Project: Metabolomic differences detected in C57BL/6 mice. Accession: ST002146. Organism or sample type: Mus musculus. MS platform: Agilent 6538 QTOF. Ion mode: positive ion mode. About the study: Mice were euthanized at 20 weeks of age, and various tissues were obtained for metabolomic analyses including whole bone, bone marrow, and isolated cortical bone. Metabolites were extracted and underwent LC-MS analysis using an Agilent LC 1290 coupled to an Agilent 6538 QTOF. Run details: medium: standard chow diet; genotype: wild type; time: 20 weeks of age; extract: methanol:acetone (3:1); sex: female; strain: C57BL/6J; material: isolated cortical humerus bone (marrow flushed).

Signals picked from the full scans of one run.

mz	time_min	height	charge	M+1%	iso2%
158.959	0.19	2.9e4	-	-	-
150.123	0.19	2.5e4	-	-	-
566.880	0.19	9.4e3	-	-	-
134.093	0.19	8.2e3	-	-	-
226.948	0.21	5.3e4	-	-	-
125.087	0.21	1.2e4	1	9	-
498.891	0.21	1.0e4	-	-	-
103.127	0.24	1.2e4	-	-	-
148.110	0.24	1.1e4	1	17	-
226.152	0.24	8.6e3	-	-	-
103.952	0.26	1.1e5	-	-	-
294.932	0.26	2.3e4	-	-	-
162.992	0.26	9.2e3	-	-	-
102.127	0.35	1.5e5	-	-	-
212.140	0.37	1.1e4	-	-	-
132.984	0.39	8.6e3	-	-	-
362.924	0.42	1.1e4	-	-	-
108.077	0.44	1.3e4	-	-	-
162.996	0.46	8.8e3	-	-	-
217.097	0.49	9.0e3	1	11	-
184.977	0.49	8.2e3	-	-	-
138.101	0.51	1.3e4	-	-	-
261.128	0.51	1.1e4	-	-	-
135.001	0.51	8.8e3	-	-	-
162.123	0.58	1.0e4	-	-	-
643.288	0.85	1.0e4	1	35	-
433.251	0.87	2.3e4	-	-	-
553.251	0.87	1.7e4	1	42	-
343.216	0.87	1.4e4	1	30	-
659.281	0.87	1.3e4	1	41	-
521.299	0.89	1.1e5	-	-	-
565.324	0.89	1.0e5	-	-	-
398.235	0.89	3.0e4	-	-	-
593.356	0.89	8.1e3	-	-	-
368.417	0.92	2.6e4	-	-	-
324.241	0.94	8.7e3	-	-	-
604.438	0.98	1.1e6	1	37	8
560.407	0.98	1.1e6	1	33	-
460.262	0.98	8.3e5	1	27	5
516.380	0.98	5.4e5	1	35	7
472.353	0.98	2.7e5	1	32	-
531.264	0.98	7.1e4	-	-	-
512.412	0.98	2.6e4	-	-	-
531.376	0.98	2.4e4	-	-	-
487.353	0.98	2.0e4	-	-	-
823.374	0.98	1.9e4	1	58	-
697.402	0.98	1.7e4	-	-	-
852.512	0.98	1.6e4	-	-	-
424.357	0.98	1.4e4	-	-	-
554.454	0.98	1.4e4	-	-	-
563.416	0.98	1.3e4	-	-	-
510.430	0.98	1.3e4	-	-	-
618.412	0.98	9.4e3	-	-	-
463.267	0.98	8.7e3	-	-	-
625.385	1.01	5.0e6	1	32	7
581.354	1.01	3.5e6	1	32	3
537.333	1.01	2.7e6	1	29	5
493.306	1.01	1.6e6	1	27	-
620.428	1.01	1.2e6	1	36	8
648.459	1.01	9.5e5	1	36	8
851.391	1.01	8.8e5	1	53	16
576.401	1.01	7.8e5	1	36	8
415.208	1.01	6.6e5	1	28	5
449.279	1.01	4.9e5	1	26	5
532.379	1.01	3.6e5	1	39	-
641.358	1.01	2.8e5	1	35	14
130.155	1.01	2.0e5	1	8	-
119.082	1.01	1.7e5	1	14	6
405.255	1.01	1.4e5	1	22	4
553.308	1.01	8.0e4	-	-	-
445.307	1.01	4.5e4	-	-	-
639.360	1.01	4.4e4	1	40	-
444.324	1.01	4.2e4	-	-	-
727.411	1.01	3.9e4	1	43	-
595.340	1.01	3.7e4	1	34	-
268.205	1.01	3.5e4	1	20	-
281.133	1.01	3.5e4	1	18	-
135.077	1.01	3.4e4	-	-	-
400.334	1.01	3.4e4	-	-	-
372.238	1.01	3.4e4	1	29	-
559.378	1.01	3.1e4	-	-	-
401.281	1.01	2.9e4	-	-	-
603.404	1.01	2.7e4	-	-	-
509.284	1.01	2.6e4	1	28	-
599.335	1.01	2.5e4	-	-	-
551.314	1.01	2.4e4	-	-	-
230.245	1.01	2.3e4	-	-	-
823.364	1.01	2.3e4	1	49	-
556.437	1.01	2.2e4	1	43	-
313.233	1.01	1.9e4	-	-	-
471.326	1.01	1.7e4	-	-	-
105.951	1.01	1.7e4	-	-	-
357.255	1.01	1.5e4	-	-	-
443.327	1.01	1.4e4	-	-	-
741.426	1.01	1.4e4	1	46	-
358.222	1.01	1.3e4	-	-	-
107.081	1.01	1.1e4	-	-	-
426.351	1.01	1.1e4	-	-	-
634.445	1.01	1.1e4	-	-	-
331.204	1.01	1.1e4	-	-	-
496.315	1.01	1.1e4	-	-	-
536.278	1.01	1.0e4	-	-	-
229.138	1.01	1.0e4	-	-	-
570.446	1.01	1.0e4	-	-	-
590.420	1.01	9.9e3	-	-	-
389.243	1.01	9.8e3	-	-	-
555.306	1.01	9.8e3	-	-	-
397.195	1.01	9.6e3	-	-	-
552.310	1.01	9.0e3	-	-	-
642.503	1.01	8.5e3	-	-	-
846.432	1.01	8.5e3	1	62	-
387.188	1.01	8.4e3	-	-	-
484.379	1.01	8.3e3	-	-	-
669.410	1.03	3.2e6	1	35	8
245.133	1.03	2.3e6	1	11	2
437.183	1.03	1.6e6	1	25	5
124.086	1.03	1.5e5	1	9	-
453.164	1.03	7.5e4	1	32	13
100.109	1.03	6.7e4	1	8	-
514.311	1.03	6.3e4	-	-	-
103.074	1.03	4.2e4	-	-	-
150.123	1.03	3.9e4	1	12	-
676.493	1.03	3.5e4	-	-	-
771.439	1.03	3.0e4	1	39	-
432.231	1.03	2.6e4	1	33	-
632.467	1.03	2.2e4	-	-	-
223.150	1.03	1.8e4	-	-	-
162.123	1.03	1.7e4	-	-	-
170.114	1.03	1.6e4	-	-	-
647.432	1.03	1.6e4	-	-	-
815.470	1.03	1.5e4	1	46	-
152.102	1.03	1.5e4	-	-	-
530.303	1.03	1.5e4	-	-	-
909.345	1.03	1.4e4	1	54	48
735.330	1.03	1.4e4	1	44	-
409.171	1.03	1.3e4	-	-	-
137.110	1.03	1.2e4	-	-	-
361.229	1.03	1.2e4	-	-	-
258.275	1.03	1.2e4	-	-	-
919.376	1.03	9.8e3	1	67	-
261.105	1.03	9.2e3	-	-	-
197.109	1.03	8.9e3	-	-	-
664.453	1.05	1.1e6	1	38	9
289.155	1.05	8.8e5	1	13	2
685.386	1.05	3.4e5	1	37	14
488.290	1.05	1.0e5	1	34	7
136.110	1.05	9.0e4	-	-	-
720.515	1.05	5.6e4	1	42	-
505.172	1.05	2.8e4	1	26	-
284.203	1.05	2.7e4	1	17	-
267.175	1.05	2.3e4	-	-	-
148.110	1.05	1.9e4	-	-	-
688.385	1.05	1.4e4	-	-	-
371.159	1.05	1.3e4	-	-	-
301.122	1.05	1.2e4	-	-	-
549.201	1.05	1.2e4	1	33	-
147.100	1.05	1.2e4	-	-	-
500.384	1.05	1.0e4	-	-	-
867.371	1.05	1.0e4	-	-	-
184.094	1.05	9.5e3	-	-	-
122.095	1.08	2.7e5	1	14	-
333.144	1.08	2.7e4	1	15	-
305.130	1.08	2.1e4	1	18	-
616.459	1.08	2.0e4	1	34	-
495.146	1.08	1.9e4	1	30	35
544.411	1.08	1.4e4	1	46	-
273.126	1.08	1.4e4	-	-	-
337.123	1.08	9.3e3	-	-	-
637.383	1.08	8.5e3	-	-	-
588.436	1.10	1.4e4	-	-	-
713.437	1.12	1.6e6	1	39	9
708.476	1.12	7.5e5	1	41	10
729.410	1.12	3.6e5	1	38	16
102.127	1.12	2.1e5	-	-	-
312.230	1.12	9.4e4	-	-	-
764.539	1.12	3.2e4	1	41	-
231.117	1.14	4.5e4	1	13	-
736.623	1.14	3.6e4	-	-	-
739.523	1.14	1.7e4	-	-	-
660.478	1.17	1.8e4	1	34	-
560.407	1.19	7.1e5	1	32	6
628.336	1.19	2.5e5	1	38	9
688.513	1.19	2.5e4	1	38	11
377.173	1.19	1.8e4	-	-	-
512.404	1.19	1.3e4	1	31	-
156.135	1.21	6.8e4	1	13	-
583.369	1.21	3.4e4	-	-	-
262.196	1.21	1.9e4	-	-	-
192.155	1.23	9.7e5	1	10	1
752.509	1.23	4.5e5	-	-	-
174.143	1.23	4.4e5	-	-	-
773.440	1.23	1.7e5	-	-	-
243.117	1.23	3.4e4	1	13	-
775.444	1.23	3.0e4	-	-	-
757.573	1.23	2.7e4	1	33	-
808.572	1.23	8.6e3	1	50	-
630.614	1.23	8.5e3	1	42	-
618.446	1.23	8.1e3	-	-	-
604.438	1.26	1.4e6	1	36	8
780.536	1.26	7.2e5	1	43	11
